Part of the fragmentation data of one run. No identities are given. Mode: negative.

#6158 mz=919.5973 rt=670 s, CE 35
MAJOR, >40%: 741.605 873.700
MINOR, <10%: 158.974

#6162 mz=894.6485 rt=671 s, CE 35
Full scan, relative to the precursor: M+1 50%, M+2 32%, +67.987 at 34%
MAJOR, >40%: 119.946 177.796 194.058 233.856 244.056 252.100 473.500 531.304

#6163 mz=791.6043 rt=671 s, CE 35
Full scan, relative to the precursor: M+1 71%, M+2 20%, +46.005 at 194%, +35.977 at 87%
MAJOR, >40%: 627.518 655.550 745.599
MODERATE, 10-40%: 211.995 257.853 327.274 405.862 520.588 537.935 712.575 728.376
MINOR, <10%: 95.975 99.884 104.888 104.990 126.837 131.983 137.905

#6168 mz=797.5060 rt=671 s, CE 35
MAJOR, >40%: 619.404 751.499
MODERATE, 10-40%: 155.914 162.038 302.877 341.398 493.869 627.526 707.840
MINOR, <10%: 89.020 93.038 95.064

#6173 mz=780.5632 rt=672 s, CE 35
MAJOR, >40%: 242.751 304.912 330.721 391.223 440.882 537.126 645.892 670.311
MODERATE, 10-40%: 85.983 110.121 125.041

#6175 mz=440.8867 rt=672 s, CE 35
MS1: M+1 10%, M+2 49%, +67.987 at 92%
MAJOR, >40%: 174.955 304.912
MODERATE, 10-40%: 146.960
MINOR, <10%: 66.950 111.854 137.899 240.748 243.032 245.089 309.817

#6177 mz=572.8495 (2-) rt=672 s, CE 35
MAJOR, >40%: 164.926 173.400 173.410 174.955 232.913 300.901 368.887
MODERATE, 10-40%: 122.023 159.800 165.199 196.111 198.216 210.118 242.941 310.929 376.513 436.873 480.291 526.333 534.706 593.508 797.482 815.336 1145.665
MINOR, <10%: 107.747 109.917 110.273 117.058

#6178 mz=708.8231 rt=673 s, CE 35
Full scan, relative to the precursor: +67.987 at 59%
MAJOR, >40%: 99.921 115.125 164.927 174.956 232.915 242.944 300.903 309.211 368.889 378.919 379.796 532.704 657.566
MODERATE, 10-40%: 90.992 170.048 360.651

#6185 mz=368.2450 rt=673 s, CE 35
MAJOR, >40%: 199.045 224.075 324.092
MODERATE, 10-40%: 144.055 262.998

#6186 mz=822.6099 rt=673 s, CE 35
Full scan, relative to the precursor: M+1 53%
MAJOR, >40%: 119.999 139.849 493.381 626.118 730.579

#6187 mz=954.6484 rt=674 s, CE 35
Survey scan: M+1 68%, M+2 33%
MAJOR, >40%: 909.646
MODERATE, 10-40%: 777.545 819.577
MINOR, <10%: 536.456 541.896 548.757 687.487 770.257 776.546

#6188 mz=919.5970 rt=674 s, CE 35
MAJOR, >40%: 741.604
MODERATE, 10-40%: 873.699
MINOR, <10%: 609.507

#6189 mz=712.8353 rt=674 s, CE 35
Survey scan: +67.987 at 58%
MAJOR, >40%: 174.956 304.915 372.901
MODERATE, 10-40%: 83.967 125.962 143.822 152.134 166.033 177.989 405.812 440.889 523.131

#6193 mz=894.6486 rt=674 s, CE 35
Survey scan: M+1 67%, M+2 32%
MAJOR, >40%: 95.037 98.948 107.063 154.143 172.124 172.855 251.125 305.991 603.245

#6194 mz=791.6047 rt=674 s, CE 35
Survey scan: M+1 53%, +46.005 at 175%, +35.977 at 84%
MAJOR, >40%: 627.519 655.550 745.600
MODERATE, 10-40%: 176.893 196.926 402.328 714.909 745.398
MINOR, <10%: 108.063 144.810 201.909 224.785

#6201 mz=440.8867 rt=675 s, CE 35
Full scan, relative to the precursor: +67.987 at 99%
MAJOR, >40%: 174.955 304.912
MODERATE, 10-40%: 146.960
MINOR, <10%: 111.977 163.871 231.227 341.262

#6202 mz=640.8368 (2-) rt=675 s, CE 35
MAJOR, >40%: 164.926 173.400 173.410 174.955
MODERATE, 10-40%: 164.933 178.174 194.491 231.556 232.913 239.519 242.942 300.900 356.842 368.887 378.915 389.781 389.959 440.196 471.188 502.268 508.234 509.579 601.110 684.333
MINOR, <10%: 121.377 121.411 134.902 152.889 160.922 193.035

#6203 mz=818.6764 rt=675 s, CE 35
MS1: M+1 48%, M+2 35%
MAJOR, >40%: 818.676
MODERATE, 10-40%: 157.007 168.017 170.811 201.782 214.247 230.159 326.690 441.177 504.826 521.145
MINOR, <10%: 101.965

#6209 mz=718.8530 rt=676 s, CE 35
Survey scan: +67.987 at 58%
MAJOR, >40%: 174.956 242.943 378.919
MODERATE, 10-40%: 124.000 289.304 310.932 337.399 349.270 548.282 672.364

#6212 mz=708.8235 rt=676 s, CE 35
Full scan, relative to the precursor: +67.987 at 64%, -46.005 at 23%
MAJOR, >40%: 164.927 174.956 368.890
MODERATE, 10-40%: 277.320 317.851 378.920 683.264

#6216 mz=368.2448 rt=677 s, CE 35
MAJOR, >40%: 296.097 324.092
MODERATE, 10-40%: 91.089 110.883 127.062 249.074 326.139 354.385

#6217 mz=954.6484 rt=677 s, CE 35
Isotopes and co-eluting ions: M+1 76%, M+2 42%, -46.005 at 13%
MAJOR, >40%: 909.646
MODERATE, 10-40%: 777.544 819.581
MINOR, <10%: 588.627 774.538

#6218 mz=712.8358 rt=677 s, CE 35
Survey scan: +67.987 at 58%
MAJOR, >40%: 174.956 304.914
MODERATE, 10-40%: 106.091 146.961 307.059 352.117 426.500 440.890 709.066

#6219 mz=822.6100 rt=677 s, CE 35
MAJOR, >40%: 109.963 165.002 212.852 444.804 519.283

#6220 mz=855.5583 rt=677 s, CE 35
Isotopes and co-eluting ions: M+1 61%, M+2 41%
MAJOR, >40%: 809.717
MODERATE, 10-40%: 111.868 114.892 116.112 123.088 141.936 154.034 196.067 213.217 323.276 334.776 511.127 637.561 804.571

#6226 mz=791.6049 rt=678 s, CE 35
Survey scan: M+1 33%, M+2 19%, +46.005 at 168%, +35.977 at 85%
MAJOR, >40%: 655.549 745.600
MODERATE, 10-40%: 187.899 247.735 324.834 522.095 627.516 735.340
MINOR, <10%: 92.966 105.874 137.103 152.904 158.024 207.252 275.791

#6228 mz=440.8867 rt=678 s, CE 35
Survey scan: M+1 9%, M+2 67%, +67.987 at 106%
MAJOR, >40%: 174.955 304.912
MODERATE, 10-40%: 146.960
MINOR, <10%: 71.978 94.061 249.220

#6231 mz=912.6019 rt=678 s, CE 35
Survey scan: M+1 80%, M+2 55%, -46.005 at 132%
MAJOR, >40%: 866.597
MODERATE, 10-40%: 745.510 776.546
MINOR, <10%: 222.264 277.226 399.934 454.397 678.340

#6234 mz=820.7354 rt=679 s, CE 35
MAJOR, >40%: 225.076 225.269 229.010 267.939 436.732 628.988

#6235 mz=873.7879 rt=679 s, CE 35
MAJOR, >40%: 112.985 873.789
MODERATE, 10-40%: 281.247 309.278
MINOR, <10%: 105.947 137.125 299.257 448.087 506.394 759.616

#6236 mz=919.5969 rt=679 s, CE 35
MAJOR, >40%: 741.604
MODERATE, 10-40%: 873.699
MINOR, <10%: 309.278 609.506 873.788

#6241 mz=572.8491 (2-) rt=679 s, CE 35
MAJOR, >40%: 164.926 173.402 173.411 174.955 232.913 300.901
MODERATE, 10-40%: 170.112 242.942 314.867 368.888 480.299 526.334 541.508 547.300 638.635 677.625 701.423 702.471 878.905
MINOR, <10%: 107.301 107.332 119.682 131.887 150.573 153.501 156.088 163.246 181.772 196.748 248.632 255.226 258.192 845.604

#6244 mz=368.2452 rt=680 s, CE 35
MAJOR, >40%: 188.163 224.076 296.096 324.092
MODERATE, 10-40%: 216.780

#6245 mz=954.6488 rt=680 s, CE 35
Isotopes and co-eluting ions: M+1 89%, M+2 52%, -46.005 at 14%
MAJOR, >40%: 909.646
MODERATE, 10-40%: 777.545 819.581
MINOR, <10%: 125.147 159.965 341.118 481.357 597.567 627.997 776.546 840.654 908.382

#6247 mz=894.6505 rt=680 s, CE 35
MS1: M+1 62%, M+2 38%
MAJOR, >40%: 418.863 519.689 845.844 848.777
MODERATE, 10-40%: 94.066 111.872 114.940 124.938 160.050 163.131 272.188

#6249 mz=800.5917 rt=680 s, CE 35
MAJOR, >40%: 96.922 104.058 107.928 112.887 114.972 125.065 227.200 244.140 409.808 513.932 728.547

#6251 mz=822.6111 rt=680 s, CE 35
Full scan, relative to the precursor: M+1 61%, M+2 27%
MAJOR, >40%: 777.533
MODERATE, 10-40%: 93.902 114.093 137.979 141.844 144.182 152.996 316.688 324.927 376.458 392.866 402.241 460.022

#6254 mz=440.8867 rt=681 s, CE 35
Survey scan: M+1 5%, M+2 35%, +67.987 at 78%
MAJOR, >40%: 174.955 304.913
MODERATE, 10-40%: 146.960
MINOR, <10%: 93.929 105.845 123.041 140.865 164.936 167.189 280.229 335.905 341.283

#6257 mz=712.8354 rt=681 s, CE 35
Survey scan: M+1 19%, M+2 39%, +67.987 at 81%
MAJOR, >40%: 174.956 304.914
MODERATE, 10-40%: 83.931 91.916 140.990 207.068 230.145 242.230 243.089 249.936 372.901 461.504 468.279 490.057

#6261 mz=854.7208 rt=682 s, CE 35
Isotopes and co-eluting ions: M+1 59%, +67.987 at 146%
MAJOR, >40%: 808.715
MODERATE, 10-40%: 91.979 151.940 173.943 265.973 297.824

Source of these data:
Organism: Homo sapiens
Instrument: Obitrap ID-X Tribrid
Decomposition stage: Skeletonised
Clinical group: deceased body donor
Time: 790 days post-mortem
Method: HILIC, negative ESI, metabolomics
Material: tibial bone
Project: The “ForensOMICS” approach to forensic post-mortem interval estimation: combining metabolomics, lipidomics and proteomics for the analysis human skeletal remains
